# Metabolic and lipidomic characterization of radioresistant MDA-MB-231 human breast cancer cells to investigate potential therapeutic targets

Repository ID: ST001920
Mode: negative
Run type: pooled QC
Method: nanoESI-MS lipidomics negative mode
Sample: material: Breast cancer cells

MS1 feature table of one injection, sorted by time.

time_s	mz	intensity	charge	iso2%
46	759.7	1.5e3	-	-
46	583.2	1.5e3	-	-
46	757.8	1.4e3	1	-
46	583.5	1.4e3	-	-
46	758.4	1.4e3	-	-
46	1066.7	1.4e3	1	-
46	747.6	1.4e3	-	-
46	759.4	1.4e3	1	-
46	784.3	1.3e3	-	-
46	759.1	1.3e3	-	-
46	758.1	1.3e3	-	-
46	761.5	1.3e3	1	-
46	783.7	1.3e3	-	-
46	1066.2	1.2e3	1	-
46	887.6	1.2e3	1	-
46	1065.8	1.2e3	-	-
46	539.2	1.1e3	-	-
46	810.2	1.1e3	1	-
46	1068.3	1.1e3	1	-
46	834.4	1.1e3	1	-
46	557.3	1.1e3	-	-
46	582.4	1.1e3	-	-
46	806.3	1.1e3	-	-
46	835.6	1.1e3	1	-
46	833.6	1.0e3	-	-
46	863.7	1.0e3	1	-
46	831.5	1.0e3	-	-
46	806.8	1.0e3	-	-
46	832.5	9.8e2	-	-
46	591.3	9.5e2	-	-
46	567.3	9.4e2	-	-
46	1065.4	9.0e2	-	-
46	590.4	9.0e2	-	-
46	805.6	8.7e2	-	-
46	568.5	8.6e2	-	-
46	596.5	8.6e2	-	-
46	1064.0	8.4e2	1	-
46	589.2	8.4e2	-	-
46	592.2	8.3e2	-	-
46	1065.0	7.8e2	-	-
46	1062.4	7.8e2	1	-
46	783.1	7.7e2	-	-
46	539.6	7.7e2	-	-
46	550.1	7.7e2	-	-
46	1038.8	7.7e2	1	-
46	806.5	7.6e2	-	-
46	757.5	7.4e2	-	-
46	535.7	7.3e2	-	-
46	540.3	7.0e2	-	-
46	718.6	6.7e2	-	-
46	805.2	6.6e2	-	-
46	1041.8	6.5e2	-	-
46	1038.3	6.5e2	1	-
46	1088.8	6.5e2	-	-
46	831.0	6.4e2	-	-
46	1086.5	6.3e2	1	-
46	1086.8	6.2e2	1	-
46	1035.9	6.2e2	1	-
46	606.2	6.1e2	-	-
46	837.5	6.1e2	-	-
46	831.9	6.0e2	-	-
46	1037.3	5.9e2	-	-
46	1041.5	5.8e2	-	-
46	732.1	5.8e2	-	-
46	597.5	5.6e2	-	-
46	1036.8	5.5e2	1	-
46	832.1	5.5e2	-	-
46	861.5	5.4e2	1	-
46	883.6	5.2e2	-	-
46	816.4	5.0e2	-	-
46	747.3	5.0e2	-	-
46	835.1	4.9e2	-	-
46	812.5	4.7e2	-	-
46	861.7	4.7e2	1	-
46	774.3	4.6e2	-	-
46	676.1	4.6e2	-	-
46	766.4	4.5e2	-	-
46	1069.2	4.5e2	-	-
46	1053.6	4.5e2	-	-
46	635.4	4.4e2	-	-
46	837.7	4.2e2	-	-
46	597.0	4.2e2	-	-
46	650.6	4.2e2	-	-
46	814.4	4.2e2	-	-
46	525.1	4.1e2	-	-
46	693.5	4.1e2	-	-
46	864.3	4.0e2	-	-
46	814.1	4.0e2	-	-
46	1062.8	4.0e2	-	-
46	861.2	3.9e2	1	-
46	1087.2	3.9e2	1	-
46	658.9	3.9e2	-	-
46	637.0	3.8e2	-	-
46	1087.6	3.7e2	1	-
46	620.8	3.3e2	-	-
46	1071.9	3.2e2	-	-
46	876.0	3.1e2	-	-
46	1092.6	3.1e2	-	-
46	756.6	3.0e2	-	-
46	1083.6	3.0e2	-	-
46	771.6	3.0e2	-	-
46	623.6	2.9e2	-	-
46	698.4	2.9e2	-	-
46	746.1	2.8e2	-	-
46	785.7	2.0e3	-	-
46	786.3	1.5e3	-	-
46	561.4	6.4e2	-	-
46	863.5	3.4e2	-	-
46	1057.9	2.9e2	-	-
46	911.3	2.1e2	-	-
46	731.7	2.1e2	-	-
46	699.8	1.5e2	-	-
47	784.5	6.0e2	-	-
47	758.6	4.4e2	-	-
47	632.6	2.8e2	-	-
47	786.6	1.1e3	-	-
47	787.6	9.3e2	-	-
47	785.1	6.5e2	-	-
47	733.9	1.7e2	-	-
47	584.3	1.3e3	-	-
47	561.8	8.0e2	-	-
47	787.3	5.9e2	-	-
47	764.1	5.6e2	-	-
47	581.5	4.7e2	-	-
48	776.4	9.2e2	1	-
48	810.4	5.3e2	-	-
48	763.3	3.9e2	-	-
48	778.2	3.5e2	-	-
48	816.0	2.8e2	-	-
48	1064.2	2.2e2	-	-
48	790.3	2.2e3	1	26
48	790.6	2.0e3	-	-
48	766.4	1.6e3	-	-
48	778.4	1.1e3	-	-
48	863.5	7.6e2	-	-
48	812.5	6.1e2	-	-
48	742.4	5.9e2	-	-
48	888.4	5.7e2	-	-
48	765.3	5.7e2	-	-
48	866.5	5.3e2	-	-
48	1040.3	4.7e2	-	-
48	1039.4	3.4e2	-	-
48	1074.7	2.8e2	-	-
53	578.2	2.4e3	-	-
53	538.1	2.0e3	-	-
53	580.2	1.4e3	-	-
53	578.8	1.3e3	-	-
53	599.8	1.1e3	1	-
53	577.1	1.0e3	-	-
53	602.4	5.2e2	-	-
53	604.1	4.9e2	-	-
53	1034.5	4.8e2	-	-
53	1057.7	4.5e2	1	-
53	567.6	9.7e2	-	-
53	602.1	5.0e2	-	-
62	722.1	1.9e2	-	-
63	558.9	5.7e2	-	-
63	548.8	3.9e2	-	-
63	532.6	3.3e2	-	-
63	1085.2	3.1e2	-	-
63	1060.6	3.0e2	-	-
63	638.9	2.7e2	-	-
63	1091.4	2.6e2	-	-
63	1041.3	2.5e2	-	-
63	745.7	2.5e2	-	-
63	1029.8	2.5e2	1	-
63	1059.6	2.4e2	-	-
63	845.2	2.1e2	-	-
63	574.5	2.1e2	-	-
63	901.5	1.8e2	-	-
63	675.9	1.7e2	-	-
63	594.4	2.7e3	1	-
63	594.1	2.7e3	1	-
63	596.1	2.6e3	1	25
63	610.3	2.6e3	-	-
63	610.0	2.6e3	-	-
63	593.8	2.6e3	1	-
63	760.6	2.6e3	1	23
63	534.6	2.5e3	-	-
63	887.6	2.3e3	1	-
63	583.4	2.3e3	-	-
63	758.4	2.2e3	1	-
63	582.7	2.2e3	-	-
63	612.2	2.1e3	1	-
63	610.8	2.1e3	-	-
63	747.6	2.1e3	1	25
63	632.9	2.1e3	1	-
63	566.0	2.1e3	-	-
63	606.9	2.1e3	-	-
63	565.7	2.1e3	-	-
63	582.5	2.0e3	-	-
63	610.5	2.0e3	-	-
63	612.9	2.0e3	1	-
63	615.8	2.0e3	1	-
63	587.9	2.0e3	1	-
63	583.0	2.0e3	-	-
63	806.7	2.0e3	-	-
63	808.9	2.0e3	-	-
63	567.0	1.9e3	1	14
63	758.0	1.9e3	1	-
